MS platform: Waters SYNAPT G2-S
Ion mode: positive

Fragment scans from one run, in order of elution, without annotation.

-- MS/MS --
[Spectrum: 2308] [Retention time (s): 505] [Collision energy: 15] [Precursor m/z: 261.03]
mass/charge,height
78.98,71
79.05,35
82.48,49
82.81,78
85.09,39
94.12,57
100.97,41
117.43,43
138.93,86
141.80,31
149.05,33
156.94,51
160.03,31
162.97,31
174.98,29
182.98,100
188.99,75
190.84,39
200.98,71
236.08,41
256.12,51

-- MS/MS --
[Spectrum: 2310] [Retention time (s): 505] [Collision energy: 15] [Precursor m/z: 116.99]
mass/charge,height
57.44,95
61.34,80
67.69,100
90.75,66
102.51,63

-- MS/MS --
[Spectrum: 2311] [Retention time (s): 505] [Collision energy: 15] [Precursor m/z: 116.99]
mass/charge,height
53.57,100

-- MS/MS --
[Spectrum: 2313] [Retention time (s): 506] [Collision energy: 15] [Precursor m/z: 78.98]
mass/charge,height
53.18,54
54.17,100
54.84,56
56.89,30
66.10,63
66.63,42
69.30,46
71.86,28
74.42,42
75.85,47
75.96,26
76.70,33

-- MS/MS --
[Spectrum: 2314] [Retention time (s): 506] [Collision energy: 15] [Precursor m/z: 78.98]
mass/charge,height
69.68,61
71.09,100
71.52,88

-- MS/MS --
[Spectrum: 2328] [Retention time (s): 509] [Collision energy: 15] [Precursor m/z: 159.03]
mass/charge,height
58.38,15
62.01,34
62.33,28
62.98,15
63.89,18
65.40,20
67.61,15
68.92,14
70.34,16
72.29,20
83.89,41
85.64,15
88.01,24
88.76,53
96.40,27
116.99,100
118.99,24
126.69,15
127.43,17
129.03,48
134.53,17
138.50,16
145.02,21
148.45,22
149.39,21
149.42,26
152.98,26
159.03,38

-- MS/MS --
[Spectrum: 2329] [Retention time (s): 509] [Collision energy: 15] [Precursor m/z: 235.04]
mass/charge,height
69.76,36
78.98,25
88.48,29
102.45,38
109.38,36
112.09,35
123.24,27
135.32,44
137.95,40
138.94,56
139.20,42
142.16,100
146.28,45
146.94,29
156.39,53
156.95,35
164.95,62
172.38,51
176.98,60
177.36,27
189.27,27
203.16,27
217.34,35
221.31,64

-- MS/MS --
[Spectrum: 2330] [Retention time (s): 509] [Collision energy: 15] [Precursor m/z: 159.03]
mass/charge,height
52.42,16
62.32,22
67.05,28
78.98,31
79.11,26
86.00,23
87.98,34
88.69,16
89.00,27
93.29,40
101.00,24
103.02,25
111.01,24
112.99,52
115.01,36
116.02,19
116.99,80
128.99,37
129.02,17
129.99,27
131.00,35
138.45,16
141.02,100

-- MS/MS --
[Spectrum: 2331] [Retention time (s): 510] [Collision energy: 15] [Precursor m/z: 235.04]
mass/charge,height
138.94,100
196.95,14
217.03,15
218.99,23

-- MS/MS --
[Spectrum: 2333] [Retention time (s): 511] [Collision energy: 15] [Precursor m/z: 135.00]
mass/charge,height
51.37,27
55.40,35
56.75,68
57.51,42
62.99,47
64.28,29
66.81,29
75.78,40
76.59,27
87.93,45
98.18,48
99.63,32
101.35,24
106.62,27
108.88,32
124.99,79
130.15,33
130.85,100
134.86,45

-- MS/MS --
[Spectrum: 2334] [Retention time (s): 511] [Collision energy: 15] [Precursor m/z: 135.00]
mass/charge,height
62.98,34
121.84,37
135.00,100

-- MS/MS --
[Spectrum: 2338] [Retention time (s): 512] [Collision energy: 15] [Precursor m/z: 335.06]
mass/charge,height
58.98,12
104.94,11
122.95,23
125.10,8
135.43,8
136.94,8
138.94,100
140.96,17
144.96,8
146.94,8
148.96,8
156.95,32
159.03,11
162.97,15
164.95,13
166.97,10
188.98,17
194.96,8
200.98,37
202.89,9
218.99,18
220.90,11
231.14,8
250.97,8
261.03,21
261.04,31
286.27,9
308.70,9

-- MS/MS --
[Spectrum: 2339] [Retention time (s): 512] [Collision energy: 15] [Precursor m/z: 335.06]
mass/charge,height
104.94,13
122.95,19
138.67,13
138.94,100
139.94,17
140.95,8
146.98,8
148.96,22
156.95,21
159.03,12
162.97,33
164.95,28
166.93,13
176.95,9
177.98,9
182.97,13
188.98,9
190.97,25
194.95,8
200.99,15
202.96,25
218.99,36
220.89,13
220.97,16
261.03,35
262.03,13
263.04,12
318.14,9

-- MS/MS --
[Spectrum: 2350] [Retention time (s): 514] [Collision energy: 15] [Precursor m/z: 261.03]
mass/charge,height
68.59,66
71.39,79
72.18,66
76.96,60
88.05,65
88.97,49
97.52,49
106.95,65
114.92,81
115.60,57
116.10,91
134.24,60
135.22,54
153.06,100
158.18,63
161.83,57
162.97,56
176.49,50
182.22,71
190.96,68
191.29,85
197.09,56
202.50,66
216.06,56
216.32,59
217.94,57
237.48,65
237.53,71

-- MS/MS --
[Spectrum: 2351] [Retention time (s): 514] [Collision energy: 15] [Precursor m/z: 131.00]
mass/charge,height
58.30,89
83.91,100
94.28,78
109.19,73

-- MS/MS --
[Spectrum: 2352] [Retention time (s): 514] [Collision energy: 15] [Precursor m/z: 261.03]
mass/charge,height
79.05,41
106.94,28
120.04,25
122.95,62
124.95,35
138.94,100
140.94,29
141.25,24
149.49,40
165.10,49
166.95,100
170.06,36
172.95,38
205.01,36
211.27,22
215.00,35
218.93,24
218.99,38
226.09,27
246.07,46

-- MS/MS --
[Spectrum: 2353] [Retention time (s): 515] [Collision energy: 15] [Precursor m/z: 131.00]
mass/charge,height
61.55,50
62.99,100
83.15,58
104.99,53
112.99,51
118.88,43

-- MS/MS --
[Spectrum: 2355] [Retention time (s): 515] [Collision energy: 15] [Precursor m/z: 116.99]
mass/charge,height
50.35,30
50.63,26
55.81,65
71.77,51
72.09,100
73.56,22
76.43,29
76.74,28
80.81,27
86.13,37
96.67,21
97.73,21
98.46,40
98.52,36
101.52,71
103.48,25

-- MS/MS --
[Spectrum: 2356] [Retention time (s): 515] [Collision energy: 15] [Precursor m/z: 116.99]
mass/charge,height
108.39,52
116.99,100

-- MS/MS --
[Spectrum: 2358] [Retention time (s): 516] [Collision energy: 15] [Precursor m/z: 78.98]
mass/charge,height
50.56,100
50.61,39
51.97,33
56.88,33
60.45,48
62.50,28
67.70,48
68.61,48

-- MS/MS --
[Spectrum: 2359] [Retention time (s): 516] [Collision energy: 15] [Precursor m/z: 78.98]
mass/charge,height
62.93,100

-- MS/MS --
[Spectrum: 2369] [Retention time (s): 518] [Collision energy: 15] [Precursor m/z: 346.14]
mass/charge,height
63.97,8
79.05,8
85.07,7
106.95,8
111.08,11
114.46,6
114.80,7
120.19,6
121.69,8
140.96,7
174.04,6
187.03,6
187.05,6
194.11,9
200.98,7
200.98,13
207.67,6
218.99,15
226.19,12
227.72,6
261.03,16
266.06,9
276.01,8
300.31,17
326.06,7
328.13,6
332.13,8
346.14,100

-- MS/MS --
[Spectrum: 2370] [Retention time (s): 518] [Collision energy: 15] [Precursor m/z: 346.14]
mass/charge,height
72.11,8
78.98,10
116.30,9
122.35,7
122.95,9
123.08,7
135.08,14
140.95,7
142.93,6
149.52,10
150.09,8
151.09,20
162.97,7
164.95,7
165.11,8
166.12,8
181.66,6
188.99,8
190.97,18
194.90,9
200.98,8
218.99,44
226.19,9
261.03,11
272.03,15
301.17,6
328.14,10
346.14,100

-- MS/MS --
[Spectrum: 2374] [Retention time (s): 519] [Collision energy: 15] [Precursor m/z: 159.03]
mass/charge,height
50.33,44
58.24,21
58.78,20
62.87,29
65.20,23
68.62,20
78.98,17
79.98,27
89.00,20
97.00,100
97.14,23
103.01,25
106.69,25
111.02,53
112.38,44
114.13,24
116.99,79
118.70,36
124.54,20
126.40,36
126.56,36
132.01,28
137.30,21
139.94,29
140.54,21
147.99,20
154.37,32
159.03,33

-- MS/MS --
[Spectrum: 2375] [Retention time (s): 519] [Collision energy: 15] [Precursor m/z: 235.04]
mass/charge,height
60.65,63
77.35,41
78.98,45
83.35,26
93.19,28
105.51,38
113.48,67
113.72,24
117.06,24
126.88,23
137.96,40
138.94,100
156.95,18
159.03,22
164.95,25
166.97,21
169.06,25
190.97,20
191.97,48
194.96,44
201.91,47
206.39,21
231.37,36
235.03,16

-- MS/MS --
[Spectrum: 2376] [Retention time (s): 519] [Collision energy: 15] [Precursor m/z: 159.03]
mass/charge,height
62.99,26
69.03,47
74.09,12
79.00,18
79.05,26
79.31,11
96.99,26
100.99,12
102.98,15
103.01,42
104.99,39
111.02,27
116.99,40
116.99,22
123.02,53
129.02,24
141.03,18
159.03,100

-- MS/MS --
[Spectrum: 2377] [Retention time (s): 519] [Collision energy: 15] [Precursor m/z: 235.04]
mass/charge,height
103.17,16
129.63,11
138.94,100
140.93,14
156.95,32
162.97,9
176.39,9
194.96,8
199.07,8
200.98,17
205.05,18
219.00,11
219.02,16
235.03,44

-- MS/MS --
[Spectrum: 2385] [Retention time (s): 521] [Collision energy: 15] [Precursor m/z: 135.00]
mass/charge,height
51.15,56
55.24,44
62.79,46
63.53,100
63.63,42
72.72,38
73.39,46
78.98,25
79.67,89
83.27,56
86.43,39
86.44,51
86.45,47
87.24,58
92.69,46
94.97,44
112.11,27
113.61,45
125.46,45
135.00,37
135.07,58

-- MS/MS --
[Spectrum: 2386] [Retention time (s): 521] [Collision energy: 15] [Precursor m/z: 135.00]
mass/charge,height
50.84,66
104.99,100
105.34,34
106.99,39
107.01,78
116.85,85

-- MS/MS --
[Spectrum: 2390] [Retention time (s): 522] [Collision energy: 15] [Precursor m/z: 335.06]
mass/charge,height
65.03,12
83.60,11
95.22,11
103.01,10
116.99,11
122.95,14
131.01,11
138.94,100
139.94,12
146.94,13
159.03,13
162.97,25
163.28,14
164.95,31
178.96,15
180.98,14
182.98,20
190.96,25
200.98,37
201.99,17
202.96,19
216.70,11
218.99,33
219.99,14
220.97,38
230.99,12
233.46,16
261.03,22

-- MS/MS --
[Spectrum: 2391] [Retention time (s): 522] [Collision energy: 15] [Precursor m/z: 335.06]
mass/charge,height
79.05,8
122.95,22
131.01,7
138.94,100
140.93,7
140.95,15
141.02,11
156.95,12
159.03,8
159.04,12
162.97,32
163.96,7
164.95,21
171.10,10
176.95,10
182.97,9
190.96,14
192.37,10
194.96,17
200.98,15
203.00,8
203.96,8
218.99,34
221.97,8
230.29,9
261.03,41
262.04,12
306.11,8

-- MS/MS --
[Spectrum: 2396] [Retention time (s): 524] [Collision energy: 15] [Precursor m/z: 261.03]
mass/charge,height
51.78,33
55.01,53
75.19,64
92.50,62
93.74,38
99.59,53
101.50,35
111.08,40
118.07,45
122.95,41
123.10,64
135.89,38
139.80,37
146.94,49
165.42,38
175.23,53
175.61,34
187.86,34
189.83,34
189.93,51
215.67,64
219.78,40
223.20,37
229.39,49
239.80,100
240.23,70
244.40,38
248.08,40

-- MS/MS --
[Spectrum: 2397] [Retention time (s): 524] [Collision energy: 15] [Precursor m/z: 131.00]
mass/charge,height
61.93,33
102.00,100
105.99,56
112.99,42
119.07,44

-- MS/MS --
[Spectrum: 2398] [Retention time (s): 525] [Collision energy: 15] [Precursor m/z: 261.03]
mass/charge,height
100.42,35
105.11,26
120.07,49
122.95,18
138.94,52
140.96,34
159.11,23
162.97,100
163.97,23
164.83,27
172.95,45
173.99,19
188.98,19
200.98,31
218.99,34
247.50,27

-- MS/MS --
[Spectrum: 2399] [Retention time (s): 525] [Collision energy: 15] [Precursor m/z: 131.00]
mass/charge,height
127.47,100

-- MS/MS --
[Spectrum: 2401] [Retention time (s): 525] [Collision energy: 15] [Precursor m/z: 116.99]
mass/charge,height
52.20,34
55.69,62
58.44,50
61.11,41
61.84,67
66.00,33
74.83,100
77.04,31
81.12,33
81.56,33
89.00,40
91.19,52
97.85,28
100.16,97
101.43,48
104.67,97
106.62,41

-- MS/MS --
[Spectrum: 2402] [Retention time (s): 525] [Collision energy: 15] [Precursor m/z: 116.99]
mass/charge,height
50.31,100
88.17,56

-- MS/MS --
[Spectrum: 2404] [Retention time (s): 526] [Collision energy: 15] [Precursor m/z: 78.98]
mass/charge,height
52.85,100
54.09,46
55.57,46
55.69,43
57.33,79
58.89,67
61.24,82
70.19,64

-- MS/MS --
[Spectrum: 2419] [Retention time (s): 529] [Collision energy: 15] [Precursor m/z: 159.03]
mass/charge,height
62.99,78
64.17,31
72.49,35
76.91,35
78.98,100
79.98,39
80.62,44
87.02,44
87.40,34
89.00,31
90.46,40
92.05,61
97.00,75
101.02,43
101.20,36
104.99,75
105.09,44
106.27,49
116.99,68
117.61,32
122.01,36
129.02,67
131.00,65
133.95,50
142.02,69
146.58,36
151.59,49
159.03,68

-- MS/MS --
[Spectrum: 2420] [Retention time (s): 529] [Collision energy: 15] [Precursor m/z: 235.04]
mass/charge,height
81.98,9
93.97,31
104.27,12
106.05,33
115.06,17
118.99,10
119.31,12
120.93,9
123.21,30
123.95,14
138.94,100
139.10,26
140.94,9
148.56,10
150.16,14
150.52,9
156.95,23
166.95,9
168.77,14
172.96,20
177.04,9
190.96,8
194.96,9
200.98,9
201.74,13
203.36,9
217.03,14
223.75,8

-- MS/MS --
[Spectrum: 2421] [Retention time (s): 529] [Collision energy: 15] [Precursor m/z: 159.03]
mass/charge,height
62.99,14
64.98,25
67.39,60
71.37,16
85.00,41
94.99,16
97.00,34
103.01,44
104.02,21
113.00,94
113.01,48
113.99,17
115.02,18
116.99,100
130.03,14
131.00,24
137.02,20
141.02,33
159.03,51

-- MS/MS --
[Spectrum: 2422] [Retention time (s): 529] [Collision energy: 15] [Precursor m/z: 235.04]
mass/charge,height
51.73,38
81.06,10
113.10,13
122.95,27
138.94,100
139.94,14
149.76,28
156.94,32
164.95,18
167.93,10
190.96,13
194.97,15
198.90,18
235.04,59

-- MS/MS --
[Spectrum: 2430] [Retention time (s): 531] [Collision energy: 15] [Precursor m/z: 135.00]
mass/charge,height
52.51,52
55.29,52
58.04,49
59.09,35
60.65,34
66.10,37
68.19,60
84.67,37
91.76,100
93.12,42
98.25,92
98.53,38
99.92,38
99.94,35
103.18,47
103.24,45
104.99,30
106.23,72
115.09,48
116.76,46
122.64,58
125.97,43
131.26,54
131.50,35

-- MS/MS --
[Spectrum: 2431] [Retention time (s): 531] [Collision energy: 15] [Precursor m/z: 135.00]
mass/charge,height
62.55,100
79.26,95
80.51,37
111.97,56
114.67,49
117.82,68
119.26,61

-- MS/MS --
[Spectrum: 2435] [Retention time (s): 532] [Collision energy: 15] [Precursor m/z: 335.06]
mass/charge,height
78.98,15
79.05,9
81.06,7
104.94,28
122.94,40
131.01,18
138.94,100
156.94,21
157.95,10
159.03,17
162.97,25
164.95,25
182.99,9
190.96,7
190.96,31
195.96,9
200.99,12
202.96,10
218.99,29
220.90,6
220.97,13
235.01,6
248.41,10
250.98,8
261.04,43
262.04,7
271.37,9
321.12,8

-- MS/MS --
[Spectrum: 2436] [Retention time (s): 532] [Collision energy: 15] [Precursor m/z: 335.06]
mass/charge,height
78.98,27
79.05,10
104.94,21
116.99,19
122.95,41
131.00,16
136.96,14
138.94,100
139.94,22
156.94,19
158.95,9
162.97,26
163.45,10
164.95,47
180.98,14
188.98,16
190.96,10
190.96,21
190.97,13
191.96,9
194.96,12
200.98,12
218.99,57
220.90,12
220.97,13
261.03,54
262.03,10
335.15,14

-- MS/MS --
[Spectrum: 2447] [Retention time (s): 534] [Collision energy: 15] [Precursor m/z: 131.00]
mass/charge,height
51.33,33
52.88,40
56.38,38
62.00,43
70.61,37
71.07,42
71.85,36
75.76,36
78.90,100
78.98,76
82.12,33
85.00,40
86.49,40
91.93,21
99.13,21
99.89,42
100.20,69
101.39,88
101.76,49
102.28,68
102.60,49
104.99,39
104.99,34
105.25,43
107.58,31
119.13,55
126.69,48
126.92,27

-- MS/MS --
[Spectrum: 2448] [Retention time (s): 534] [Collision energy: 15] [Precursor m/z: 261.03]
mass/charge,height
72.75,34
78.98,37
104.94,33
109.70,28
111.08,27
121.02,48
124.97,100
129.57,30
133.87,40
138.94,83
146.98,75
148.95,32
148.96,40
154.94,30
157.23,67
161.43,78
161.96,28
163.17,35
180.00,32
184.37,50
186.46,48
188.98,40
211.42,98
227.54,32
238.20,33
240.62,53
245.10,32
246.10,55

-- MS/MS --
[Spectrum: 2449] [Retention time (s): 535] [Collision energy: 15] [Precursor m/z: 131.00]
mass/charge,height
57.88,38
58.68,36
78.98,100
116.83,45

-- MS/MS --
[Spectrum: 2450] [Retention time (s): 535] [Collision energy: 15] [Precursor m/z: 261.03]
mass/charge,height
59.96,26
85.48,44
97.96,12
116.99,25
122.95,16
125.55,17
138.94,36
139.51,23
143.07,100
145.06,21
146.98,56
162.98,23
164.95,28
181.08,15
190.96,32
194.08,19
201.29,21
214.84,25
227.06,24
244.89,17
254.68,13

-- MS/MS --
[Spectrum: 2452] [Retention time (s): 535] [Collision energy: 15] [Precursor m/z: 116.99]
mass/charge,height
50.99,27
58.99,32
62.20,29
65.98,38
66.39,64
66.81,38
68.09,100
69.25,30
70.94,43
72.54,50
72.82,52
85.75,30
95.96,62
96.60,27
98.30,70
103.47,27
105.63,61
106.29,39
109.25,34
111.65,61
113.54,43
116.77,43
